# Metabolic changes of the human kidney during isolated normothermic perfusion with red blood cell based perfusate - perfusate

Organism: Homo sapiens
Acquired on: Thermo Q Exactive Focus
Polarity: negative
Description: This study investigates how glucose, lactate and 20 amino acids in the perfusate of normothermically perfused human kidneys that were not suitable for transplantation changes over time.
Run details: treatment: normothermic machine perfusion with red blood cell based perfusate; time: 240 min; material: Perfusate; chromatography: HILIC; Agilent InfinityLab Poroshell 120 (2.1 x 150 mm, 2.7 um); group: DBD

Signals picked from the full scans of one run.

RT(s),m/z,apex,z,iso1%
919,96.977,8.6e4,-,-
921,174.897,1.0e5,-,-
922,96.977,7.3e4,-,-
922,88.040,5.9e4,-,-
923,174.893,1.4e5,-,-
923,174.899,5.1e4,-,-
923,217.853,1.1e5,-,-
924,175.007,3.0e4,-,-
924,78.958,2.1e5,-,-
927,130.060,3.2e4,-,-
927,214.859,1.2e5,-,-
927,292.836,3.1e4,-,-
927,174.895,1.9e5,-,-
927,119.001,5.0e4,-,-
928,96.977,6.3e4,-,-
929,76.970,6.5e4,-,-
929,583.974,5.6e4,-,-
930,78.958,2.0e5,-,-
930,174.899,5.4e4,-,-
931,174.908,4.1e4,-,-
931,175.005,4.0e4,-,-
931,185.118,2.9e4,-,-
932,96.977,8.1e4,-,-
932,217.853,9.5e4,-,-
932,295.831,2.9e4,-,-
933,224.096,6.5e4,-,-
936,119.069,5.5e4,-,-
937,125.900,3.9e4,-,-
937,196.903,6.2e4,-,-
938,175.023,2.9e4,-,-
938,115.007,2.0e5,-,-
939,125.900,3.4e4,-,-
939,78.958,1.9e5,-,-
942,78.958,2.0e5,-,-
943,78.959,1.3e5,-,-
944,174.899,4.7e4,-,-
945,221.066,2.9e4,-,-
946,76.970,5.9e4,-,-
947,76.970,6.6e4,-,-
947,174.907,3.4e4,-,-
947,187.097,3.3e4,-,-
947,143.071,8.4e4,-,-
948,125.900,4.0e4,-,-
949,175.018,1.7e5,-,-
949,119.069,5.5e4,-,-
949,130.060,3.6e4,-,-
951,78.958,1.7e5,-,-
952,118.999,4.6e4,-,-
954,95.980,1.6e5,-,-
954,78.958,1.8e5,-,-
955,173.104,6.9e4,-,-
956,92.034,2.5e5,-,-
957,85.029,5.7e4,-,-
957,175.020,1.6e5,-,-
958,130.060,3.0e4,-,-
959,183.130,1.5e5,-,-
959,358.906,4.2e4,-,-
959,174.907,3.1e4,-,-
959,294.831,1.8e5,1,25
959,214.859,6.4e4,-,-
959,175.006,3.6e4,-,-
959,217.853,1.4e5,-,-
960,185.140,6.9e4,-,-
960,174.895,1.7e5,-,-
961,78.958,1.6e5,-,-
961,209.030,2.8e4,-,-
961,131.082,1.2e5,-,-
962,113.024,3.0e4,-,-
962,78.958,1.6e5,-,-
962,218.852,3.5e4,-,-
963,140.120,5.6e4,-,-
964,136.991,6.8e4,-,-
965,78.958,1.6e5,-,-
966,130.060,3.0e4,-,-
967,174.893,1.4e5,-,-
967,151.026,3.0e4,-,-
967,76.970,6.5e4,-,-
967,175.006,3.2e4,-,-
968,78.958,1.7e5,-,-
968,119.070,4.8e4,-,-
968,117.056,3.7e4,-,-
969,294.831,1.8e5,1,34
969,217.854,1.6e5,-,-
969,214.859,8.3e4,-,-
969,218.852,4.0e4,-,-
970,174.909,3.1e4,-,-
970,76.970,5.6e4,-,-
971,174.893,1.5e5,-,-
971,118.999,4.7e4,-,-
972,115.007,2.0e5,-,-
972,78.958,1.7e5,-,-
972,76.970,6.6e4,-,-
973,130.060,3.5e4,-,-
974,174.899,4.7e4,-,-
974,78.958,1.6e5,-,-
975,174.907,3.4e4,-,-
975,175.019,1.5e5,-,-
975,119.070,5.1e4,-,-
975,125.900,3.9e4,-,-
976,148.973,4.2e4,-,-
976,174.895,1.6e5,-,-
977,78.958,1.7e5,-,-
977,76.970,6.3e4,-,-
978,214.859,1.5e5,-,-
978,292.836,4.6e4,-,-
978,175.018,1.5e5,-,-
978,125.900,3.8e4,-,-
980,78.958,1.7e5,-,-
980,146.101,7.9e4,-,-
980,119.069,5.7e4,-,-
981,78.958,1.5e5,-,-
982,175.018,1.6e5,-,-
982,130.060,3.4e4,-,-
984,76.970,6.0e4,-,-
985,78.958,1.7e5,-,-
985,174.893,1.4e5,-,-
986,76.970,5.9e4,-,-
988,115.007,2.0e5,-,-
989,78.958,1.5e5,-,-
991,236.971,5.1e4,-,-
991,271.940,2.8e4,-,-
992,214.859,2.6e5,-,-
992,218.852,1.4e5,-,-
992,292.836,5.7e4,-,-
992,226.860,3.1e4,-,-
993,174.899,4.7e4,-,-
993,174.907,3.2e4,-,-
993,78.958,1.8e5,-,-
993,78.959,1.2e5,-,-
993,76.970,6.8e4,-,-
994,125.900,3.4e4,-,-
995,168.988,3.1e4,-,-
997,174.893,1.3e5,-,-
998,80.975,1.2e5,-,-
998,76.970,6.0e4,-,-
998,156.894,3.1e4,-,-
1000,130.060,3.4e4,-,-
1001,76.970,7.4e4,-,-
1002,175.022,3.3e4,-,-
1003,119.000,5.3e4,-,-
1003,122.025,3.7e4,-,-
1003,174.895,1.5e5,-,-
1004,78.958,1.7e5,-,-
1005,174.893,1.0e5,-,-
1005,78.958,9.2e4,-,-
1006,130.060,3.1e4,-,-
1007,125.900,3.3e4,-,-
1007,174.892,1.0e5,-,-
1007,76.970,6.9e4,-,-
1008,115.007,2.1e5,-,-
1009,187.051,3.1e4,-,-
1009,175.018,1.5e5,-,-
1009,119.069,5.7e4,-,-
1010,118.999,4.7e4,-,-
1010,174.893,1.3e5,-,-
1010,125.900,3.1e4,-,-
1011,214.859,1.5e5,-,-
1011,218.852,6.8e4,-,-
1011,292.836,3.6e4,-,-
1011,78.958,1.6e5,-,-
1012,90.028,4.4e4,-,-
1013,76.970,6.6e4,-,-
1013,130.060,3.0e4,-,-
1014,119.070,4.9e4,-,-
1014,78.958,1.5e5,-,-
1016,294.831,2.2e5,1,26
1016,218.852,4.8e4,-,-
1016,217.854,1.9e5,-,-
1016,214.859,9.5e4,-,-
1017,174.895,1.4e5,-,-
1017,136.991,7.0e4,-,-
1017,119.000,5.3e4,-,-
1018,129.055,2.4e5,-,-
1018,125.900,3.1e4,-,-
1019,174.893,1.2e5,-,-
1019,174.907,3.0e4,-,-
1020,76.970,6.5e4,-,-
1020,175.021,4.7e4,-,-
1020,78.958,1.5e5,-,-
1021,125.900,3.7e4,-,-
1022,130.060,3.0e4,-,-
1023,78.958,1.5e5,-,-
1025,118.999,4.1e4,-,-
1025,174.899,3.6e4,-,-
1025,196.895,1.4e5,-,-
1025,119.069,5.4e4,-,-
1025,156.895,3.8e4,-,-
1025,218.852,1.9e5,-,-
1025,256.871,1.1e5,1,12
1025,292.836,9.5e4,-,-
1025,272.826,3.8e4,-,-
1025,374.807,3.0e4,-,-
1027,151.061,4.8e4,-,-
1027,174.895,1.4e5,-,-
1028,156.894,3.1e4,-,-
1028,181.900,2.8e4,-,-
1029,78.958,1.5e5,-,-
1029,119.001,5.6e4,-,-
1030,175.019,1.4e5,-,-
1031,174.893,1.1e5,-,-
1031,119.069,4.9e4,-,-
1031,174.899,4.3e4,-,-
1032,130.060,3.2e4,-,-
1032,76.970,6.6e4,-,-
1033,174.893,1.3e5,-,-
1033,218.852,4.5e4,-,-
1034,174.895,1.4e5,-,-
1034,119.000,5.2e4,-,-
1035,130.060,3.4e4,-,-
1035,76.970,6.9e4,-,-
1036,175.019,1.4e5,-,-
1036,119.070,5.2e4,-,-
1036,125.900,3.5e4,-,-
1036,156.895,3.0e4,-,-
1037,130.060,3.4e4,-,-
1037,175.006,2.9e4,-,-
1038,174.893,1.2e5,-,-
1039,234.975,1.5e5,-,-
1039,387.997,7.9e4,-,-
1039,218.852,1.9e5,-,-
1039,292.836,9.4e4,-,-
1039,159.939,3.2e4,-,-
1040,119.001,4.5e4,-,-
1040,78.958,1.5e5,-,-
1042,174.894,1.4e5,-,-
1042,119.000,5.5e4,-,-
1043,175.020,1.1e5,-,-
1043,119.070,4.3e4,-,-
1043,140.986,9.6e4,-,-
1044,393.877,2.9e4,-,-
1044,228.009,3.0e4,-,-
1045,174.897,6.2e4,-,-
1045,115.040,1.5e5,-,-
1045,130.060,3.5e4,-,-
1046,214.859,1.4e5,-,-
1046,218.852,8.5e4,-,-
1046,125.900,3.5e4,-,-
1047,92.034,2.6e5,-,-
1048,79.956,2.8e4,-,-
1049,119.069,5.3e4,-,-
1049,125.900,3.4e4,-,-
1049,109.029,2.9e4,-,-
1050,174.895,1.4e5,-,-
1050,175.020,1.2e5,-,-
1050,119.001,5.1e4,-,-
1050,119.070,4.4e4,-,-
1051,74.033,4.0e4,-,-
1052,156.894,3.1e4,-,-
1053,78.958,1.7e5,-,-
1053,174.893,1.0e5,-,-
1054,174.895,1.4e5,-,-
1054,130.060,3.4e4,-,-
1055,119.001,5.3e4,-,-
1055,174.907,3.1e4,-,-
1057,175.017,1.4e5,-,-
1057,142.996,7.5e4,-,-
1058,125.900,2.9e4,-,-
1058,78.958,1.5e5,-,-
1058,295.831,9.4e4,-,-
1058,218.852,7.6e4,-,-
1058,292.836,4.0e4,-,-
1059,76.970,6.9e4,-,-
1060,138.019,6.6e4,-,-
1060,130.060,3.1e4,-,-
1061,175.018,1.4e5,-,-
1061,119.070,5.3e4,-,-
1061,78.958,1.7e5,-,-
1062,174.893,1.2e5,-,-
1063,118.999,4.8e4,-,-
1064,125.900,3.4e4,-,-
1065,174.895,1.3e5,-,-
1065,119.000,5.2e4,-,-
1065,174.908,3.3e4,-,-
1066,76.970,6.6e4,-,-
1066,157.005,1.1e5,-,-
1066,119.070,5.1e4,-,-
1066,214.859,1.9e5,-,-
1066,218.852,8.4e4,-,-
1066,292.836,4.9e4,-,-
1070,78.958,1.5e5,-,-
1070,76.970,6.2e4,-,-
1070,150.002,2.9e4,-,-
1070,130.060,3.4e4,-,-
1071,125.900,2.9e4,-,-
1072,228.004,1.0e5,-,-
1073,374.865,3.7e4,-,-
1074,115.007,1.8e5,-,-
1074,78.958,1.5e5,-,-
1074,174.894,1.4e5,-,-
1075,119.000,5.3e4,-,-
1075,191.055,3.1e4,-,-
1076,92.034,2.4e5,-,-
1076,175.019,1.2e5,-,-
1076,119.070,4.9e4,-,-
1076,174.894,1.3e5,-,-
1077,214.859,2.2e5,-,-
1077,218.852,1.1e5,-,-
1077,292.836,4.6e4,-,-
1078,174.895,1.3e5,-,-
1078,175.020,1.2e5,-,-
1078,119.070,4.8e4,-,-
1078,125.900,3.1e4,-,-
1079,88.988,1.2e5,-,-
1079,175.005,2.9e4,-,-
1080,115.007,1.8e5,-,-
1081,125.900,2.8e4,-,-
1082,119.000,5.6e4,-,-
1082,76.970,6.7e4,-,-
1083,119.069,5.3e4,-,-
1083,174.898,6.5e4,-,-
1083,218.852,9.7e4,-,-
1084,214.859,1.9e5,-,-
1084,292.836,3.5e4,-,-
1084,175.017,1.3e5,-,-
1085,76.970,6.6e4,-,-
1085,434.832,3.1e4,-,-
1085,105.019,1.5e5,-,-
1087,156.894,2.8e4,-,-
1087,159.077,2.8e4,-,-
1087,78.958,1.4e5,-,-
1087,175.019,1.3e5,-,-
1087,174.892,5.7e4,-,-
1088,156.894,2.8e4,-,-
1089,111.009,6.2e4,-,-
1089,119.001,5.2e4,-,-
1090,292.836,6.5e4,-,-
1090,218.852,1.5e5,-,-
1090,101.024,1.2e5,-,-
1090,258.877,3.3e4,-,-
1090,76.970,6.7e4,-,-
1090,274.824,3.1e4,-,-
1091,360.958,7.9e4,-,-
1091,171.102,1.6e5,-,-
1091,115.007,1.8e5,-,-
1092,92.034,2.5e5,-,-
1093,175.017,1.2e5,-,-
1093,119.069,5.5e4,-,-
1095,78.958,1.4e5,-,-
1095,174.893,1.2e5,-,-
1095,140.986,1.0e5,-,-
1095,175.020,9.8e4,-,-
1096,174.895,1.2e5,-,-
1096,119.000,5.0e4,-,-
1097,130.060,2.9e4,-,-
1098,137.035,3.3e4,-,-
1099,174.893,1.1e5,-,-
1099,92.034,2.6e5,-,-
1099,118.999,5.2e4,-,-
1100,130.060,3.6e4,-,-
1101,175.020,9.8e4,-,-
1101,119.070,5.1e4,-,-
1101,228.009,2.8e4,-,-
1101,174.895,1.1e5,-,-
1102,76.970,6.9e4,-,-
1103,78.958,1.3e5,-,-
1103,175.018,1.1e5,-,-
1103,174.893,9.1e4,-,-
1103,118.999,4.6e4,-,-
1104,229.001,8.3e4,-,-
1106,218.852,2.7e5,-,-
1106,180.900,2.5e5,1,11
1106,292.836,1.0e5,-,-
1106,276.886,8.1e4,-,-
1106,387.997,6.2e4,-,-
1106,266.908,5.0e4,-,-
1106,215.859,4.7e4,-,-
1106,391.008,3.1e4,-,-
1106,424.862,3.1e4,-,-
1106,276.879,1.3e5,-,-
1106,119.000,5.6e4,-,-
1107,156.005,1.8e5,-,-
1107,76.970,7.2e4,-,-
1109,342.947,4.4e4,-,-
1109,174.899,3.9e4,-,-
1109,202.062,2.9e4,-,-
1110,125.900,3.2e4,-,-
1111,173.072,5.5e4,-,-
1111,228.008,3.4e4,-,-
1112,174.893,8.4e4,-,-
1112,118.999,4.8e4,-,-
1113,175.020,7.7e4,-,-
1113,174.894,9.0e4,-,-
1113,78.959,7.5e4,-,-
1113,412.826,5.8e4,1,26
1113,119.000,5.4e4,-,-
1113,372.970,2.9e4,-,-
1113,245.015,1.1e5,-,-
1113,174.899,3.9e4,-,-
1114,76.970,6.9e4,-,-
1114,122.025,3.4e4,-,-
1115,174.895,9.1e4,-,-
1117,76.970,7.6e4,-,-
1117,136.991,7.4e4,-,-
1117,125.900,3.2e4,-,-
1118,79.956,2.9e4,-,-
1118,749.125,3.3e4,-,-
1119,125.900,3.1e4,-,-
1120,119.000,5.2e4,-,-
1122,175.017,8.2e4,-,-
1122,174.893,5.9e4,-,-
